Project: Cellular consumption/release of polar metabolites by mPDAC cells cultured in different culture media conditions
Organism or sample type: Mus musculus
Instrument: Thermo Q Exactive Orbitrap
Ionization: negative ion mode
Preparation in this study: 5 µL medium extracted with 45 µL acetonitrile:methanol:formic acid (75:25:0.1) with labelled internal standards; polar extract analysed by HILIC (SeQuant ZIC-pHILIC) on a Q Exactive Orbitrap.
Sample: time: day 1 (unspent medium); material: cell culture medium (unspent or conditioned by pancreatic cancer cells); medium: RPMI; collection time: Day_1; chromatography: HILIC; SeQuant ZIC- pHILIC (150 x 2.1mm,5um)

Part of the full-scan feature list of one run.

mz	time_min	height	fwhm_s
553.842	0.19	1.9e4	6
423.934	0.27	1.8e4	26
540.835	0.34	1.9e4	18
157.052	0.36	2.2e4	4
668.179	0.38	1.8e4	9
76.971	0.40	1.1e5	32
159.540	0.60	3.2e4	27
159.541	0.72	3.2e4	26
638.152	0.74	2.6e4	10
662.393	0.74	1.8e4	19
115.004	0.76	3.5e4	17
94.994	0.76	2.1e4	30
865.164	0.78	1.8e4	6
115.922	0.80	1.9e4	33
93.010	0.84	2.5e4	22
76.971	0.86	1.1e5	13
424.026	0.86	2.4e4	5
104.004	0.90	2.6e4	40
137.942	0.90	2.5e4	66
335.033	0.92	2.0e4	7
133.924	0.94	1.9e4	33
523.382	0.96	1.9e4	11
159.543	0.98	3.3e4	15
115.004	1.00	3.3e4	7
424.060	1.00	2.6e4	9
260.930	1.04	2.5e4	19
310.904	1.07	2.5e4	60
638.165	1.13	2.3e4	26
96.010	1.15	9.8e4	21
94.979	1.17	2.5e4	11
116.026	1.17	2.2e4	21
115.004	1.19	3.1e4	22
162.961	1.19	2.1e4	32
335.040	1.21	2.1e4	5
553.835	1.21	1.9e4	15
232.926	1.25	5.8e4	78
159.539	1.25	3.3e4	27
277.933	1.25	2.3e4	15
414.879	1.27	1.9e4	34
135.946	1.31	6.1e4	100
105.937	1.35	3.8e4	84
499.152	1.35	2.2e4	28
171.068	1.39	1.8e4	47
154.949	1.47	3.7e4	45
115.004	1.49	3.1e4	11
540.835	1.49	2.0e4	16
638.137	1.51	2.6e4	9
93.010	1.57	2.4e4	10
83.037	1.57	1.9e4	67
411.093	1.59	4.7e4	72
553.843	1.59	2.1e4	10
335.040	1.59	1.9e4	7
85.013	1.61	2.5e4	15
162.961	1.61	2.5e4	23
116.036	1.63	1.8e4	30
254.884	1.67	6.0e4	77
141.925	1.67	4.0e4	87
94.978	1.67	3.5e4	33
208.936	1.73	4.4e4	7
107.935	1.73	2.4e4	53
171.068	1.73	2.0e4	5
94.984	1.75	3.5e4	7
85.005	1.75	1.9e4	14
906.711	1.77	8.6e4	8
822.632	1.77	3.4e4	5
553.870	1.77	2.9e4	8
133.993	1.79	4.2e4	6
809.693	1.81	9.0e4	6
775.626	1.83	1.6e5	14
878.690	1.83	1.5e5	8
875.669	1.83	1.2e5	16
490.284	1.83	1.1e5	6
824.647	1.83	1.1e5	11
904.695	1.83	1.1e5	8
859.702	1.83	9.0e4	6
874.659	1.83	7.3e4	8
800.656	1.83	5.7e4	8
159.541	1.85	1.8e5	5
915.609	1.85	1.6e5	8
316.183	1.85	1.0e5	7
321.213	1.87	2.0e5	16
751.635	1.87	1.8e5	15
787.661	1.87	1.5e5	9
611.496	1.87	1.2e5	5
421.230	1.89	2.2e5	13
376.318	1.89	2.2e5	13
335.041	1.89	1.9e5	5
890.743	1.89	1.5e5	12
465.292	1.89	1.3e5	7
355.269	1.89	1.1e5	7
273.630	1.91	2.2e5	6
669.483	1.91	2.2e5	9
785.646	1.91	2.1e5	13
752.644	1.91	2.1e5	17
327.236	1.91	1.4e5	17
797.736	1.91	1.4e5	9
85.226	1.91	1.3e5	16
350.357	1.91	1.3e5	6
197.527	1.91	1.2e5	21
121.884	1.91	1.2e5	10
